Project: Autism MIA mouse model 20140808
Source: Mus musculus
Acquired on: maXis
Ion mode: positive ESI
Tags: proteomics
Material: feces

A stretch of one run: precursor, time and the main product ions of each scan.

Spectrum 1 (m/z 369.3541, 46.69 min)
mass <- c(121.095, 125.132, 131.094, 141.102, 147.112, 161.129, 165.166, 173.135, 176.952, 179.181, 180.119, 201.951, 203.179, 208.209, 212.130, 217.196, 243.222, 301.207, 344.278, 363.075, 367.144, 367.196, 367.255, 367.284)
ab <- c(40, 49, 48, 62, 49, 47, 49, 37, 17, 64, 47, 17, 49, 37, 41, 36, 56, 15, 54, 32, 100, 39, 46, 41)

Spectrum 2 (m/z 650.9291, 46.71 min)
mass <- c(158.966, 164.927, 198.972, 217.029, 226.948, 280.287, 294.939, 341.307, 347.265, 367.201, 413.288, 414.048, 416.305, 420.278, 423.325, 459.410, 513.260, 515.289, 520.371, 527.567, 597.389, 597.924, 617.464, 619.682, 620.673, 647.389, 647.494, 648.385, 648.390, 648.442, 648.625, 648.765, 649.313)
ab <- c(35, 35, 34, 42, 69, 33, 69, 44, 35, 36, 32, 50, 39, 33, 32, 35, 35, 36, 33, 32, 35, 33, 44, 34, 37, 100, 83, 48, 80, 44, 35, 46, 40)

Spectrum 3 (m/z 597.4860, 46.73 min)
mass <- c(118.077, 124.943, 138.989, 164.109, 167.064, 174.012, 207.144, 234.108, 249.138, 249.157, 250.152, 264.275, 272.155, 319.054, 375.154, 436.253, 437.214, 438.201, 468.349, 480.349, 491.332, 492.307, 515.322, 517.296, 529.242, 552.332, 558.372, 558.903, 560.427, 562.387, 581.458, 594.395, 594.526, 595.380, 595.475, 597.482)
ab <- c(23, 25, 17, 17, 17, 18, 16, 23, 29, 20, 16, 17, 19, 23, 15, 16, 30, 23, 17, 18, 19, 22, 21, 17, 63, 16, 24, 17, 16, 19, 18, 17, 18, 86, 84, 100)

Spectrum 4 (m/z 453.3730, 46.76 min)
mass <- c(45.942, 142.933, 142.964, 184.800, 187.037, 270.213, 297.166, 300.197, 310.919, 315.229, 316.226, 337.242, 378.106, 381.225, 381.287, 382.297, 383.292, 384.323, 385.176, 385.430, 407.320, 410.126, 413.281, 421.348, 425.907, 435.306, 436.410, 437.199, 439.235, 450.306, 450.348, 451.121, 451.333)
ab <- c(72, 46, 55, 63, 34, 39, 39, 40, 39, 47, 57, 47, 33, 41, 47, 100, 40, 49, 47, 38, 37, 29, 40, 32, 41, 29, 27, 39, 64, 34, 48, 27, 85)

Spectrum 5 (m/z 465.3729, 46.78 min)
mass <- c(134.082, 170.077, 197.983, 215.815, 235.126, 277.174, 279.164, 313.273, 327.232, 336.315, 351.183, 351.298, 381.292, 391.190, 395.303, 399.095, 401.231, 411.282, 421.254, 433.297, 441.731, 449.341, 457.755, 462.353, 463.174, 463.211, 463.298, 463.349, 463.410, 463.443, 463.799, 465.370)
ab <- c(9, 17, 25, 8, 12, 15, 18, 12, 15, 20, 22, 14, 14, 19, 18, 13, 21, 22, 14, 24, 23, 13, 17, 19, 18, 36, 11, 20, 11, 10, 21, 100)

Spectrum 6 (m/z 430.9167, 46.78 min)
mass <- c(90.986, 151.077, 153.176, 158.965, 159.976, 163.114, 164.083, 165.094, 166.092, 173.143, 205.122, 213.011, 216.134, 226.948, 227.950, 231.959, 286.134, 299.240, 313.037, 314.259, 331.150, 332.323, 337.279, 345.867, 355.144, 362.928, 370.352, 371.148, 394.350, 411.359, 427.299, 428.311, 428.374, 429.320, 429.366)
ab <- c(31, 26, 21, 29, 34, 26, 27, 31, 28, 29, 29, 20, 25, 100, 26, 33, 31, 22, 26, 27, 20, 23, 27, 35, 31, 24, 21, 22, 22, 25, 20, 20, 32, 36, 63)

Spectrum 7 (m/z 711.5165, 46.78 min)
mass <- c(124.939, 137.057, 146.984, 166.066, 167.975, 197.112, 197.975, 202.140, 237.096, 299.130, 315.268, 317.203, 335.210, 355.177, 374.165, 387.181, 458.117, 509.480, 518.704, 547.283, 560.366, 575.148, 635.494, 639.546, 641.458, 643.522, 683.486, 687.443, 707.490, 708.456, 708.504, 709.278, 709.347, 709.444, 709.516, 711.514)
ab <- c(22, 20, 22, 21, 19, 25, 19, 19, 18, 19, 19, 20, 18, 18, 18, 18, 18, 20, 22, 21, 18, 22, 18, 20, 19, 64, 22, 25, 35, 25, 22, 21, 31, 19, 54, 100)

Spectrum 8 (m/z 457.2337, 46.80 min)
mass <- c(124.946, 147.115, 164.915, 175.145, 194.993, 216.143, 217.754, 217.786, 321.739, 332.393, 337.288, 341.294, 389.317, 391.333, 392.998, 396.344, 414.294, 425.039, 430.484, 432.297, 437.189, 454.355, 455.198, 455.257, 455.350, 457.236)
ab <- c(19, 19, 4, 12, 15, 17, 11, 17, 20, 14, 13, 11, 11, 7, 13, 9, 18, 14, 10, 13, 14, 26, 26, 29, 56, 100)

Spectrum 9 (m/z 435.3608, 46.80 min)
mass <- c(155.008, 189.162, 226.957, 227.167, 264.253, 305.232, 335.883, 337.276, 365.228, 365.312, 366.302, 369.424, 371.129, 371.140, 377.204, 394.916, 419.441, 421.256, 433.228, 433.299, 433.343, 433.374, 433.787)
ab <- c(73, 24, 66, 56, 98, 100, 56, 64, 73, 42, 78, 58, 76, 59, 44, 53, 58, 56, 49, 46, 56, 69, 20)

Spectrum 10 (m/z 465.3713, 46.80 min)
mass <- c(106.951, 123.121, 124.939, 196.984, 249.091, 255.159, 263.162, 352.317, 360.784, 371.310, 387.323, 394.174, 407.317, 414.257, 421.272, 421.309, 422.223, 428.675, 443.004, 443.343, 451.355, 451.849, 454.275, 462.281, 463.239, 463.274, 463.343, 463.356, 463.368, 463.458, 465.367)
ab <- c(19, 16, 15, 9, 16, 12, 15, 13, 10, 8, 13, 11, 16, 12, 9, 13, 14, 22, 11, 17, 8, 14, 18, 12, 8, 10, 17, 10, 23, 15, 100)

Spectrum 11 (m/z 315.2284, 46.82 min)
mass <- c(46.979, 219.825, 225.160, 259.180, 300.171, 313.049, 313.077, 313.165, 315.233)
ab <- c(22, 17, 19, 20, 17, 23, 13, 14, 100)

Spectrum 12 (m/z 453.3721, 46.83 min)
mass <- c(95.085, 119.082, 124.935, 152.960, 180.787, 187.057, 202.820, 211.167, 214.809, 263.249, 315.229, 316.237, 317.228, 357.197, 357.239, 358.356, 380.423, 383.231, 383.302, 384.214, 385.189, 395.399, 396.146, 404.353, 413.272, 433.236, 437.210, 438.317, 445.385, 447.544, 450.334, 450.375, 451.249, 451.319, 451.344, 451.410)
ab <- c(61, 83, 67, 71, 61, 55, 61, 77, 47, 56, 76, 59, 44, 56, 45, 44, 100, 77, 52, 50, 70, 59, 47, 82, 56, 64, 44, 64, 67, 56, 70, 59, 82, 79, 52, 48)

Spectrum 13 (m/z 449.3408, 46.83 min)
mass <- c(69.042, 109.108, 136.040, 137.043, 158.962, 177.919, 190.063, 200.136, 226.951, 239.024, 242.922, 267.134, 283.199, 302.248, 315.229, 329.261, 355.160, 359.173, 368.057, 379.259, 380.265, 381.301, 382.302, 383.212, 383.307, 385.185, 385.462, 403.281, 403.342, 404.277, 407.125, 446.262, 446.325, 447.236, 447.286, 449.337)
ab <- c(8, 9, 6, 7, 8, 11, 7, 12, 13, 6, 11, 8, 6, 8, 8, 9, 7, 8, 8, 30, 11, 100, 43, 12, 9, 8, 8, 13, 7, 7, 7, 8, 8, 9, 26, 54)

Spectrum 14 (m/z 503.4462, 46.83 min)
mass <- c(164.926, 174.092, 176.105, 176.987, 187.874, 195.004, 200.108, 234.152, 238.965, 243.152, 257.180, 265.100, 295.193, 328.230, 335.216, 353.124, 369.661, 371.096, 371.192, 408.815, 415.240, 419.743, 435.324, 436.346, 436.379, 437.177, 439.175, 462.183, 473.330, 500.384, 500.464, 501.313, 501.353, 501.421, 501.524, 503.447)
ab <- c(39, 38, 36, 35, 38, 45, 33, 31, 46, 35, 47, 37, 36, 32, 32, 36, 38, 34, 32, 38, 35, 32, 32, 33, 39, 42, 34, 39, 36, 44, 38, 35, 50, 100, 39, 90)

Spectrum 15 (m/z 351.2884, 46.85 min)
mass <- c(107.973, 151.150, 218.085, 293.125, 309.138, 317.270, 331.299, 349.184, 349.218, 349.261, 349.300, 349.308, 349.323)
ab <- c(45, 33, 20, 39, 18, 28, 36, 100, 18, 67, 35, 34, 42)

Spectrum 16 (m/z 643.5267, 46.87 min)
mass <- c(142.933, 165.088, 166.915, 189.110, 191.105, 202.123, 218.144, 221.005, 300.283, 315.234, 339.283, 340.291, 357.275, 362.231, 363.246, 365.265, 379.259, 386.219, 435.306, 454.370, 481.339, 508.127, 520.367, 546.273, 547.012, 578.508, 601.494, 606.371, 606.875, 607.939, 611.464, 628.583, 640.562, 641.397, 641.521, 643.525)
ab <- c(29, 34, 29, 31, 29, 33, 33, 37, 29, 56, 29, 37, 31, 33, 43, 35, 29, 36, 31, 33, 31, 31, 32, 30, 31, 100, 31, 38, 30, 35, 33, 30, 31, 31, 30, 86)

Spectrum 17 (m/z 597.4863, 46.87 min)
mass <- c(125.914, 129.069, 142.938, 158.956, 164.917, 197.072, 198.977, 199.978, 208.801, 245.049, 303.229, 313.048, 323.133, 323.995, 327.232, 356.207, 366.090, 391.209, 400.311, 431.192, 437.195, 438.207, 479.351, 495.364, 495.395, 528.317, 529.248, 530.238, 562.340, 576.555, 577.559, 590.383, 595.248, 595.382, 595.466, 595.537)
ab <- c(33, 27, 45, 29, 27, 33, 31, 28, 36, 36, 32, 32, 27, 28, 28, 43, 30, 28, 27, 30, 84, 62, 34, 26, 30, 28, 76, 49, 28, 28, 31, 28, 27, 30, 100, 29)

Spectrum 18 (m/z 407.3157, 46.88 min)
mass <- c(95.080, 142.936, 145.932, 149.132, 155.030, 155.087, 189.162, 191.193, 202.112, 205.196, 231.209, 294.942, 307.266, 339.286, 352.876, 367.201, 367.331, 369.143, 373.316, 386.997, 389.261, 392.922, 404.275, 405.245, 405.276, 405.354, 407.314)
ab <- c(37, 38, 45, 51, 41, 38, 23, 40, 32, 52, 49, 23, 41, 34, 70, 37, 49, 41, 26, 20, 33, 20, 29, 44, 43, 41, 100)

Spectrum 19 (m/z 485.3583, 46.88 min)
mass <- c(123.114, 162.085, 180.060, 192.132, 198.967, 213.107, 235.025, 253.152, 257.983, 293.254, 300.256, 313.264, 313.309, 314.273, 315.226, 338.017, 347.140, 351.223, 358.317, 371.428, 393.170, 400.355, 402.183, 425.336, 441.363, 443.379, 449.277, 465.236, 465.491, 466.376, 470.330, 476.513, 482.792, 483.203, 483.347, 485.364)
ab <- c(39, 37, 39, 37, 31, 35, 32, 34, 37, 45, 38, 43, 36, 36, 33, 34, 51, 37, 38, 38, 31, 31, 42, 32, 32, 39, 32, 35, 32, 32, 36, 43, 37, 60, 100, 67)

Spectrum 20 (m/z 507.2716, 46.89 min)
mass <- c(101.060, 109.102, 111.050, 129.096, 146.163, 148.083, 155.072, 176.993, 195.002, 215.126, 229.154, 234.151, 266.189, 269.041, 300.249, 313.272, 313.308, 337.005, 370.287, 371.155, 371.169, 415.212, 416.222, 426.289, 437.949, 439.152, 441.205, 442.108, 455.333, 458.274, 492.329, 498.880, 504.450, 504.845, 505.461, 507.265)
ab <- c(15, 14, 13, 14, 13, 13, 15, 40, 42, 13, 16, 15, 12, 19, 12, 25, 13, 14, 13, 31, 13, 20, 13, 12, 13, 15, 13, 12, 17, 13, 14, 13, 16, 18, 15, 100)

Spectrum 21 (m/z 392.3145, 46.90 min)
mass <- c(149.023, 194.968, 198.143, 240.041, 289.287, 309.200, 313.050, 315.021, 324.167, 327.218, 333.263, 349.274, 350.289, 351.127, 376.056, 378.397, 381.039, 389.305, 390.356, 392.315)
ab <- c(38, 31, 30, 38, 23, 20, 36, 25, 29, 31, 32, 25, 23, 29, 37, 25, 36, 30, 43, 100)

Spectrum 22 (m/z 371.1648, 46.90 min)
mass <- c(110.059, 135.115, 148.124, 150.935, 186.803, 191.177, 292.774, 301.216, 305.168, 308.201, 310.317, 321.081, 369.144, 369.247, 369.291, 369.361, 371.162)
ab <- c(15, 17, 12, 12, 2, 15, 17, 16, 13, 12, 12, 16, 8, 13, 18, 16, 100)

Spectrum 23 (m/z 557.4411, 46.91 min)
mass <- c(135.002, 142.937, 156.079, 161.129, 164.004, 255.171, 306.995, 324.081, 336.308, 350.173, 353.254, 357.298, 374.154, 379.279, 386.668, 440.353, 463.212, 472.213, 486.360, 489.166, 490.220, 508.251, 522.351, 527.824, 539.583, 543.441, 554.367, 554.409, 555.267, 555.340, 555.440, 557.436)
ab <- c(33, 63, 27, 25, 26, 26, 27, 26, 26, 25, 26, 26, 38, 25, 25, 29, 42, 29, 32, 26, 40, 29, 40, 31, 30, 25, 28, 36, 28, 26, 25, 100)

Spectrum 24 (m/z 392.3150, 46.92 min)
mass <- c(156.843, 158.971, 163.094, 199.144, 201.994, 223.106, 224.045, 257.119, 283.055, 293.109, 310.312, 313.052, 313.087, 314.039, 324.913, 325.212, 325.670, 327.225, 328.262, 333.743, 349.272, 350.267, 350.379, 376.373, 389.317, 390.239, 390.302, 390.361, 392.316)
ab <- c(7, 14, 7, 14, 9, 9, 7, 9, 5, 12, 10, 8, 8, 9, 12, 11, 3, 10, 12, 2, 26, 11, 4, 6, 6, 8, 7, 12, 100)

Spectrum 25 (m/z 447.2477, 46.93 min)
mass <- c(95.086, 146.893, 156.077, 179.107, 193.085, 216.140, 226.957, 234.157, 242.924, 243.961, 253.744, 304.155, 308.251, 310.023, 315.228, 337.279, 340.713, 352.313, 364.813, 379.258, 379.302, 380.266, 381.300, 382.304, 383.294, 385.419, 403.226, 417.245, 421.292, 431.235, 444.402, 445.174, 445.212, 445.249, 445.361, 447.252)
ab <- c(19, 14, 14, 15, 12, 17, 12, 12, 14, 15, 16, 14, 15, 14, 21, 14, 12, 15, 12, 96, 15, 53, 100, 16, 12, 15, 12, 13, 19, 16, 16, 12, 12, 16, 19, 23)

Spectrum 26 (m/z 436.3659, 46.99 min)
mass <- c(155.003, 155.027, 162.123, 164.933, 191.004, 204.150, 218.147, 227.952, 231.160, 233.054, 233.166, 249.203, 263.245, 266.857, 279.154, 292.251, 295.083, 299.158, 302.209, 314.048, 338.309, 364.224, 369.133, 371.168, 372.178, 378.238, 389.172, 417.959, 433.236, 433.368, 434.219, 434.243, 434.336, 434.395)
ab <- c(42, 47, 32, 40, 34, 41, 38, 55, 37, 46, 45, 36, 63, 35, 48, 51, 31, 40, 37, 44, 37, 40, 40, 100, 73, 33, 33, 36, 34, 35, 37, 81, 37, 74)

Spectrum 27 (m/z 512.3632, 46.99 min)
mass <- c(109.100, 124.941, 142.029, 147.114, 164.920, 198.975, 202.123, 203.120, 210.024, 212.098, 215.176, 216.137, 216.990, 218.120, 226.953, 229.148, 242.962, 253.101, 270.187, 290.740, 369.351, 373.135, 379.261, 396.244, 417.216, 421.204, 422.218, 424.206, 447.244, 469.318, 498.370, 509.224, 509.386, 510.307, 510.392, 510.841)
ab <- c(27, 29, 38, 28, 27, 51, 27, 27, 29, 36, 32, 27, 34, 28, 49, 37, 26, 31, 30, 29, 34, 30, 62, 27, 27, 50, 53, 36, 49, 41, 31, 34, 27, 27, 100, 38)

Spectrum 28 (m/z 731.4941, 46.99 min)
mass <- c(155.012, 172.108, 188.080, 189.088, 198.976, 205.051, 301.225, 315.901, 379.252, 397.182, 437.206, 439.244, 443.204, 461.989, 472.363, 495.268, 513.113, 529.251, 533.319, 579.089, 591.525, 592.533, 594.510, 598.976, 641.217, 661.459, 666.419, 667.548, 667.595, 685.515, 686.430, 702.403, 710.436, 727.519, 728.524, 729.611)
ab <- c(41, 43, 49, 49, 81, 50, 52, 46, 41, 41, 95, 49, 44, 59, 44, 76, 48, 92, 49, 61, 42, 68, 50, 42, 41, 100, 46, 75, 43, 80, 75, 51, 61, 68, 47, 42)

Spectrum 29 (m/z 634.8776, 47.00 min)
mass <- c(158.963, 164.923, 226.950, 227.907, 227.969, 233.136, 259.192, 335.246, 362.934, 364.004, 375.278, 407.192, 430.915, 435.336, 439.357, 451.193, 451.354, 495.373, 495.447, 496.370, 512.528, 527.468, 565.353, 566.890, 567.899, 568.288, 571.597, 595.274, 596.259, 597.367, 603.452, 631.439, 631.471, 632.507, 633.246)
ab <- c(82, 33, 71, 35, 36, 33, 37, 39, 41, 35, 46, 35, 55, 33, 42, 33, 32, 36, 34, 35, 36, 32, 38, 43, 32, 33, 32, 50, 35, 33, 40, 69, 100, 65, 53)

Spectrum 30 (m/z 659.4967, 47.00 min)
mass <- c(120.968, 127.102, 189.080, 202.121, 208.132, 226.950, 233.130, 315.218, 343.235, 360.224, 371.183, 379.244, 387.279, 419.277, 469.297, 483.226, 527.308, 562.345, 581.249, 585.380, 592.328, 592.526, 592.538, 592.575, 593.543, 594.280, 628.407, 629.410, 630.332, 630.417, 655.448, 655.500, 657.389, 657.509, 657.609, 657.905)
ab <- c(39, 41, 34, 35, 35, 38, 35, 34, 33, 38, 57, 33, 34, 38, 38, 37, 34, 48, 38, 36, 48, 48, 62, 48, 62, 39, 38, 74, 40, 35, 39, 37, 48, 100, 62, 37)

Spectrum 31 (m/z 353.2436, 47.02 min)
mass <- c(95.098, 122.027, 216.924, 313.351, 315.227, 320.288, 332.313, 350.282, 351.283)
ab <- c(46, 94, 48, 76, 56, 83, 78, 100, 78)

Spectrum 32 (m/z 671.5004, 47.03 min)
mass <- c(164.920, 184.887, 199.062, 214.128, 247.030, 283.252, 312.901, 317.224, 329.268, 335.227, 343.767, 357.272, 363.197, 379.254, 425.305, 446.455, 451.185, 466.283, 533.261, 537.270, 559.511, 560.697, 603.126, 605.477, 628.392, 631.457, 649.451, 668.602, 668.721, 669.283, 669.465, 669.515, 669.535, 669.547, 669.602, 671.499)
ab <- c(23, 22, 21, 23, 22, 22, 21, 25, 21, 23, 23, 22, 21, 32, 29, 32, 21, 21, 21, 41, 21, 24, 24, 22, 24, 21, 26, 84, 28, 23, 44, 51, 30, 30, 67, 100)

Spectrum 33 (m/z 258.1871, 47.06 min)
mass <- c(107.086, 122.055, 129.024, 132.075, 136.966, 176.109, 187.094, 189.118, 201.146, 212.156, 215.133, 221.800, 228.130, 242.152, 243.163)
ab <- c(34, 12, 33, 30, 51, 51, 26, 38, 28, 43, 100, 32, 75, 61, 29)

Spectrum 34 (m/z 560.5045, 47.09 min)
mass <- c(164.010, 176.992, 193.157, 219.167, 242.928, 243.102, 263.039, 275.340, 336.086, 338.032, 353.245, 378.885, 379.291, 383.014, 427.324, 428.304, 433.989, 438.229, 451.206, 457.398, 478.265, 488.670, 489.251, 495.183, 495.383, 496.390, 517.216, 525.329, 527.318, 535.260, 552.123, 557.237, 557.430, 558.396, 558.442, 560.500)
ab <- c(6, 6, 8, 9, 7, 8, 6, 7, 6, 7, 7, 7, 7, 7, 7, 7, 7, 7, 8, 8, 7, 7, 7, 7, 15, 16, 7, 7, 6, 7, 7, 6, 13, 7, 14, 100)

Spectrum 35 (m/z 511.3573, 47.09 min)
mass <- c(123.042, 124.937, 135.118, 142.026, 147.141, 164.931, 182.983, 198.974, 203.123, 212.046, 224.918, 242.924, 243.148, 310.917, 322.220, 343.195, 386.274, 392.316, 397.270, 410.276, 415.249, 417.773, 418.309, 421.201, 422.229, 471.350, 477.287, 498.362, 508.252, 508.279, 508.355, 509.207, 509.259, 509.364, 509.404, 511.353)
ab <- c(12, 13, 12, 24, 13, 12, 10, 13, 11, 11, 11, 18, 12, 11, 12, 12, 11, 10, 11, 10, 12, 12, 16, 16, 11, 13, 11, 13, 32, 13, 14, 15, 20, 21, 14, 100)

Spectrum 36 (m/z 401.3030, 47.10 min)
mass <- c(192.988, 212.901, 221.804, 222.204, 253.076, 317.125, 317.200, 335.132, 336.294, 336.947, 358.145, 371.452, 380.314, 398.075, 399.147, 399.191, 399.334)
ab <- c(81, 43, 63, 83, 91, 65, 63, 52, 35, 28, 54, 56, 98, 31, 100, 67, 78)

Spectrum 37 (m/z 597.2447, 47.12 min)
mass <- c(124.034, 129.990, 142.935, 164.927, 181.057, 188.217, 198.972, 220.911, 239.091, 249.143, 276.940, 296.054, 322.188, 395.224, 430.918, 437.209, 438.208, 463.513, 495.365, 495.371, 496.395, 524.049, 526.305, 527.309, 529.253, 534.162, 553.133, 560.805, 572.054, 580.450, 595.373, 595.479, 595.531, 597.250)
ab <- c(17, 21, 46, 29, 19, 16, 40, 21, 18, 19, 17, 17, 15, 17, 31, 45, 44, 17, 19, 15, 18, 19, 19, 18, 100, 22, 18, 16, 15, 17, 27, 17, 16, 35)

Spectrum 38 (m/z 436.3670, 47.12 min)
mass <- c(107.082, 155.003, 163.150, 233.170, 234.151, 245.224, 249.213, 250.209, 264.188, 278.214, 310.160, 313.024, 313.281, 322.191, 337.670, 353.255, 354.253, 363.160, 364.305, 367.183, 369.210, 370.835, 371.166, 379.226, 390.322, 419.205, 419.327, 420.268, 433.207, 433.336, 434.249, 434.290, 436.367)
ab <- c(25, 24, 32, 32, 28, 27, 26, 29, 27, 28, 32, 30, 20, 20, 24, 26, 41, 37, 23, 39, 25, 22, 100, 39, 28, 31, 26, 27, 31, 54, 40, 33, 54)

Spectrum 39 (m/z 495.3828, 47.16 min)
mass <- c(93.071, 141.830, 148.846, 158.963, 176.120, 194.097, 195.021, 198.087, 198.132, 212.107, 214.136, 216.145, 226.950, 230.151, 255.179, 269.169, 274.121, 279.230, 280.182, 280.208, 296.203, 362.933, 368.210, 382.234, 398.261, 411.299, 427.321, 428.330, 430.926, 436.317, 440.313, 452.347, 455.325, 492.669, 493.341, 495.382)
ab <- c(7, 6, 6, 15, 9, 5, 6, 6, 7, 10, 6, 6, 40, 5, 6, 6, 6, 6, 6, 6, 9, 6, 6, 6, 6, 6, 7, 8, 9, 6, 7, 8, 6, 6, 8, 100)

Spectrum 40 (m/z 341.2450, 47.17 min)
mass <- c(134.096, 135.006, 181.095, 208.023, 219.017, 339.248, 341.243)
ab <- c(37, 36, 32, 4, 25, 31, 100)
